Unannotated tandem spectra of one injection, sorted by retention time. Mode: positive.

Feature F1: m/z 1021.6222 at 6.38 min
mz,intensity
104.110,9
184.073,7
478.289,2
483.242,1
502.329,2
503.327,1
520.337,100
521.340,28
522.344,5
542.320,28
543.322,8
544.335,22
545.338,7
546.330,1

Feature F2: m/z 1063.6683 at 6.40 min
mz,intensity
104.111,25
184.074,15
483.247,8
520.337,100
521.340,28
522.342,5
542.320,92
543.323,23
544.337,81
545.340,22
590.321,4
623.432,4
1061.655,15
1063.673,30

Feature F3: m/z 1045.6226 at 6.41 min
mz,intensity
104.111,11
184.075,10
478.292,4
520.337,100
521.342,47
522.343,18
523.349,4
542.323,15
543.317,5
544.340,11
566.320,4
568.335,35
569.340,8
1041.681,7

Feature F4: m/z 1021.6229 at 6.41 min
mz,intensity
104.111,24
184.074,27
454.300,6
478.299,6
520.337,100
521.339,33
542.321,82
543.323,27
544.337,45
545.334,16
546.347,6
568.334,50
569.344,14
590.322,19

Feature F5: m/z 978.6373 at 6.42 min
mz,intensity
104.111,14
184.073,6
313.274,5
454.288,2
483.246,9
484.248,3
520.337,16
521.343,16
522.343,6
526.294,2
542.319,100
543.322,25
544.337,10
545.338,4

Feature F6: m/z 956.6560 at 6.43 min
mz,intensity
104.111,8
184.074,11
313.271,3
337.273,5
476.278,3
478.290,5
500.275,4
502.291,4
520.337,100
521.341,31
522.346,5
542.318,9
566.314,2
590.328,5

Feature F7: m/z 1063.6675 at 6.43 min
mz,intensity
104.111,42
184.078,12
313.273,14
454.292,11
520.338,100
521.344,34
542.320,78
543.324,31
544.336,56
545.338,26
546.340,14
590.327,18
1061.662,14
1063.676,16

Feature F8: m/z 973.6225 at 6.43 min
mz,intensity
104.111,9
184.074,11
185.076,1
313.267,2
483.251,2
502.286,1
502.325,3
503.328,1
520.256,1
520.338,100
521.341,23
522.344,5
542.322,17
543.317,2

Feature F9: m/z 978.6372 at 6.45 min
mz,intensity
104.112,16
184.076,11
313.272,9
454.294,4
483.241,5
496.342,7
508.326,4
520.337,23
521.338,21
522.339,6
526.284,4
542.318,100
543.328,27
544.327,10

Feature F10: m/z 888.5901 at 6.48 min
mz,intensity
86.102,2
146.984,6
184.075,17
185.077,1
313.274,3
459.248,20
460.254,6
496.336,12
497.342,4
498.340,2
518.319,100
519.322,27
520.328,4
542.321,2

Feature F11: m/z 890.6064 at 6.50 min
mz,intensity
104.111,1
146.983,3
184.075,13
313.273,4
459.247,29
460.250,6
461.250,2
496.337,12
497.338,3
518.320,100
519.324,34
520.325,6
521.326,1

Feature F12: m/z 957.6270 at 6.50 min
mz,intensity
184.075,82
185.072,5
313.279,4
459.236,3
496.339,100
497.339,19
498.351,3
500.277,3
508.340,2
518.315,28
519.320,7
520.331,8
568.342,4
590.320,2

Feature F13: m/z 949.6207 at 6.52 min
mz,intensity
184.074,72
185.077,3
186.077,1
313.272,2
454.293,3
476.269,3
478.326,2
496.337,100
497.340,24
498.256,4
498.343,4
499.255,1
518.316,5
520.331,1

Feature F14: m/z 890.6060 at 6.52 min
mz,intensity
86.101,7
146.984,9
184.074,24
313.271,20
314.278,8
436.281,7
437.346,12
454.287,18
455.295,7
459.244,24
496.337,17
518.317,100
519.326,28
520.328,12

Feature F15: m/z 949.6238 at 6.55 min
mz,intensity
104.112,2
184.074,54
185.077,4
313.272,4
454.292,6
455.299,1
476.271,2
478.321,3
496.242,1
496.337,100
497.341,33
498.257,4
498.337,4
518.325,2

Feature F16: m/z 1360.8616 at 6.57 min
mz,intensity
313.280,2
436.279,3
437.290,3
454.291,100
455.294,23
456.293,5
496.338,12
497.338,3
518.328,2
519.328,1
907.575,14
908.581,6
909.576,1
992.681,1

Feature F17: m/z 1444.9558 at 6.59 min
mz,intensity
496.341,11
497.343,2
599.447,2
991.671,100
992.578,2
992.677,58
993.679,13
994.667,3

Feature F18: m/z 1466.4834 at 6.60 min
mz,intensity
488.246,2
496.336,13
497.337,4
950.638,1
991.535,1
991.672,100
992.584,3
992.674,58
992.784,2
993.675,16
994.663,2
994.707,2
1013.656,5
1014.654,2

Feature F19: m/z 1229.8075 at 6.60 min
mz,intensity
496.262,6
496.341,88
497.343,22
518.321,17
546.344,4
991.676,100
992.677,66
993.669,17
994.690,6
1013.525,6
1013.647,53
1014.648,26
1015.629,9
1016.659,7

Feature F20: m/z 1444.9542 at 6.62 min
mz,intensity
104.110,6
339.292,4
480.306,9
496.270,5
496.341,77
497.340,17
498.354,4
518.322,7
599.432,4
991.670,100
992.679,78
993.677,19
1013.656,8
1014.659,4

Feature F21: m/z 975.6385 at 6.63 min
mz,intensity
104.111,5
184.074,13
339.289,2
478.326,3
488.258,2
496.337,100
497.339,29
498.341,4
518.318,10
519.324,3
520.323,2
522.350,6
523.362,1
559.295,2

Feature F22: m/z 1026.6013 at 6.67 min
mz,intensity
104.111,11
184.074,19
454.285,3
459.247,6
496.335,19
497.340,8
518.318,100
519.320,24
520.329,5
522.351,19
523.357,4
544.337,14
545.339,5
546.355,10

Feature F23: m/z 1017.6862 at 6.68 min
mz,intensity
104.111,13
184.074,65
337.270,19
480.305,6
496.338,100
497.339,31
518.320,43
519.323,12
520.339,11
522.351,53
523.354,16
540.364,11
1014.662,6
1017.686,23

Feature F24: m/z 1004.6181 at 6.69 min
mz,intensity
104.113,8
184.075,67
185.079,6
339.288,8
480.305,21
481.311,8
496.338,80
497.344,21
502.291,6
518.316,7
522.353,100
523.356,31
524.272,10
524.356,8

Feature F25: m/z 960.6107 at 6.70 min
mz,intensity
216.062,2
308.293,2
339.287,29
340.291,7
419.254,3
462.295,18
463.299,5
480.306,100
481.309,27
482.312,5

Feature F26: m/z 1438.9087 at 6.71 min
mz,intensity
339.288,2
462.300,3
463.294,1
480.306,100
481.309,22
482.312,4
496.337,4
497.336,2
502.286,2
522.354,9
523.358,3
959.608,20
960.614,9
961.605,3

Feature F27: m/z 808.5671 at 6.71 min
mz,intensity
155.010,7
184.076,31
216.066,11
308.291,8
339.285,100
340.288,15
419.249,12
438.292,28
439.296,10
459.253,7
462.292,13
480.307,44
481.312,14
518.318,10

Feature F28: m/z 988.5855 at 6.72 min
mz,intensity
104.112,8
184.074,11
339.288,46
340.290,10
462.294,24
463.293,7
480.306,100
481.310,22
496.335,65
497.340,12
502.286,13
518.320,8
522.353,14
544.332,9

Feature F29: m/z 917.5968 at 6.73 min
mz,intensity
104.110,3
339.287,43
340.289,12
419.253,5
438.295,51
439.296,10
462.296,26
463.297,6
480.305,100
481.309,22
482.311,5
522.353,4
544.334,13
545.336,4

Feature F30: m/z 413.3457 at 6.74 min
mz,intensity
84.086,10
112.089,15
116.075,55
130.099,27
147.114,9
158.094,100
175.119,71
176.123,16
256.261,20
310.303,12
353.310,8
354.293,36
396.319,19
413.346,72

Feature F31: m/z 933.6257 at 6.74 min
mz,intensity
104.111,11
184.074,12
313.273,4
339.286,5
454.288,7
480.306,4
485.260,3
496.335,100
497.340,28
498.341,4
522.353,43
523.355,13
524.353,4
544.333,13

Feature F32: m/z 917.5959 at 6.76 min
mz,intensity
104.111,15
339.288,56
340.291,14
419.254,10
438.296,59
439.294,12
462.299,17
480.306,100
481.312,27
485.266,12
522.354,25
544.336,98
545.339,33
546.345,12

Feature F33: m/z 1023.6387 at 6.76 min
mz,intensity
104.111,20
184.073,9
485.265,6
496.336,12
497.343,16
498.344,9
522.351,50
523.354,25
524.365,8
544.334,100
545.339,31
546.340,7
1019.701,7
1020.709,4

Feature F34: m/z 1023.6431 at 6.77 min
mz,intensity
104.111,22
184.075,12
485.262,7
496.333,9
497.341,11
502.323,5
518.321,7
522.352,45
523.356,20
524.359,10
544.333,100
545.339,24
546.346,5
1019.699,6

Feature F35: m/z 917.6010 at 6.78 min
mz,intensity
104.111,17
339.286,15
438.295,18
439.295,3
462.295,8
480.306,33
481.309,9
485.259,16
486.266,7
522.348,8
544.334,100
545.337,37
546.341,6
618.348,4

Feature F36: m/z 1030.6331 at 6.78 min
mz,intensity
104.111,12
184.074,11
485.270,2
496.334,3
510.358,10
511.355,2
518.329,3
522.354,100
523.359,27
524.300,3
524.359,6
544.332,16
545.338,8
546.352,2

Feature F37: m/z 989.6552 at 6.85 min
mz,intensity
104.110,6
184.073,11
327.290,5
450.292,4
464.313,7
468.304,11
469.310,4
496.341,4
506.316,4
518.314,3
522.355,100
523.357,28
524.360,9
544.336,4

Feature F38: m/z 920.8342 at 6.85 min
mz,intensity
161.093,30
314.140,49
356.192,74
438.293,65
454.288,90
455.293,48
464.311,38
468.300,46
480.309,52
518.316,61
522.348,34
523.347,33
544.334,100
545.333,62

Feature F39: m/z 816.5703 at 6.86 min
mz,intensity
86.101,2
104.111,40
105.114,2
184.072,7
459.242,9
460.249,6
485.261,47
486.262,11
518.320,26
519.324,7
544.336,100
545.340,23
546.343,2
547.331,2

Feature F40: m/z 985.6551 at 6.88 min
mz,intensity
104.111,10
184.076,12
339.289,5
464.311,16
465.318,6
480.297,5
504.342,4
506.319,10
518.325,4
522.353,100
523.360,32
524.304,4
524.359,5
544.332,4

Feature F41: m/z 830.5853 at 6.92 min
mz,intensity
104.111,26
105.113,1
471.283,4
473.264,24
474.265,7
475.276,2
529.252,3
530.255,2
530.356,9
531.361,2
532.335,100
533.270,1
533.337,27
534.337,7

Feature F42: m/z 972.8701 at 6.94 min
mz,intensity
175.122,18
246.149,21
313.271,47
431.231,43
449.266,20
464.317,24
467.275,22
486.290,18
488.256,100
489.253,32
510.352,66
548.372,47
559.292,38
801.423,17

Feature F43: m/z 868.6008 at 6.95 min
mz,intensity
104.112,38
184.070,2
203.103,3
204.106,2
339.291,3
485.265,2
486.257,2
511.278,25
512.283,7
544.335,4
545.336,2
570.349,100
571.357,29
572.363,8

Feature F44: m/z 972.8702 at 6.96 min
mz,intensity
175.118,22
246.156,41
313.275,46
317.189,27
356.192,31
431.233,23
449.266,17
464.313,27
467.275,26
488.256,100
489.263,18
507.267,22
510.353,32
559.294,64

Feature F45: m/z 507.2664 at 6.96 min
mz,intensity
86.103,4
104.111,16
125.004,7
176.991,6
184.074,100
195.005,13
269.042,3
313.270,9
314.279,2
337.270,3
365.303,4
415.216,2
492.343,2
507.269,3

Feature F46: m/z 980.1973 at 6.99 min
mz,intensity
175.124,18
317.199,13
356.189,23
357.198,12
431.233,15
468.293,11
488.253,32
490.282,11
494.324,52
495.318,14
496.332,100
497.343,34
498.290,14
518.330,13

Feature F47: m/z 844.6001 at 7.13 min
mz,intensity
104.112,1
146.985,7
184.074,3
341.306,10
471.245,2
472.255,2
487.277,31
488.283,11
489.289,2
544.327,2
546.352,100
547.354,30
548.305,2
548.357,8

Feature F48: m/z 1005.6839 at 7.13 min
mz,intensity
184.075,63
185.080,4
341.301,6
482.322,6
483.323,3
506.352,2
522.355,4
524.296,2
524.369,100
525.373,25
526.291,2
526.382,4
546.352,4
558.348,2

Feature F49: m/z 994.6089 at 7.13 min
mz,intensity
184.076,6
341.303,10
464.298,3
482.319,12
483.325,6
487.278,13
504.303,4
510.352,2
524.363,4
525.374,2
544.346,3
546.352,100
547.352,24
548.361,7

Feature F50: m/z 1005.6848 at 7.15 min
mz,intensity
184.075,59
185.080,4
341.303,10
342.302,3
464.312,3
482.322,18
483.328,6
504.307,3
506.356,2
522.355,7
524.370,100
525.371,23
526.293,5
526.374,4

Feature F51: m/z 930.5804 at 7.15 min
mz,intensity
184.075,2
216.063,5
310.310,6
313.272,2
341.303,75
342.308,17
421.270,7
464.312,22
465.320,6
482.322,100
483.324,28
484.334,3
524.372,3
546.340,3

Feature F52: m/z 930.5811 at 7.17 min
mz,intensity
184.074,14
198.053,3
216.063,5
310.315,2
341.304,72
342.309,15
421.271,5
464.311,28
465.319,8
482.322,100
483.327,26
484.322,4
524.366,13
525.386,2

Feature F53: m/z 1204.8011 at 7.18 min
mz,intensity
341.305,1
464.311,4
482.321,100
483.325,24
484.326,4
963.641,38
964.643,21
965.645,7
966.652,1

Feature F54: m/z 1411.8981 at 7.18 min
mz,intensity
341.304,2
464.315,5
482.322,100
483.325,26
484.328,3
504.301,1
963.638,11
964.645,6
965.632,1
965.662,1

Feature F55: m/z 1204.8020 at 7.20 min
mz,intensity
341.302,2
464.313,4
465.310,1
482.322,100
483.324,28
484.328,6
504.306,1
963.637,33
964.640,20
965.649,5
966.645,2

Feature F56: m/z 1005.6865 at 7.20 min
mz,intensity
104.111,3
184.075,16
341.301,15
342.308,2
421.267,2
464.311,7
482.322,34
483.326,9
506.359,3
522.354,3
524.369,100
525.371,32
526.289,2
526.375,6

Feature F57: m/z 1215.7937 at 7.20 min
mz,intensity
464.305,7
482.323,100
483.326,22
484.349,5
504.300,48
505.309,17
506.309,10
524.367,8
547.353,6
963.639,25
964.667,12
965.651,4
985.632,18
986.620,13

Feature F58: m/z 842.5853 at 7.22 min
mz,intensity
104.112,22
105.113,2
155.015,1
487.276,31
488.279,5
524.346,1
546.350,100
547.355,30
548.356,6

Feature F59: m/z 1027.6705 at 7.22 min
mz,intensity
104.111,9
184.073,2
487.276,4
488.280,1
504.304,3
524.369,11
525.373,4
546.352,100
547.357,26
548.292,2
548.359,6
549.294,1

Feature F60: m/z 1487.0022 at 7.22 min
mz,intensity
482.322,2
524.369,100
525.376,28
526.376,5
963.653,4
1005.690,30
1006.693,12
1007.692,3
1047.732,2
1048.734,2

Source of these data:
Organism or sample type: Mus musculus
Acquired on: maXis 4G
Preparation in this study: Samples extracted with methanol-water (7:3) with sulfadimethoxine internal standard; reverse phase C18 LC-MS on a maXis qTOF, positive electrospray.
Material: ileum
Treatment: taurocholic acid gavage
Extract: methanol-water (7:3)
Title: Bile acids gavage experiment
Tags: bile acids, mice
Accession: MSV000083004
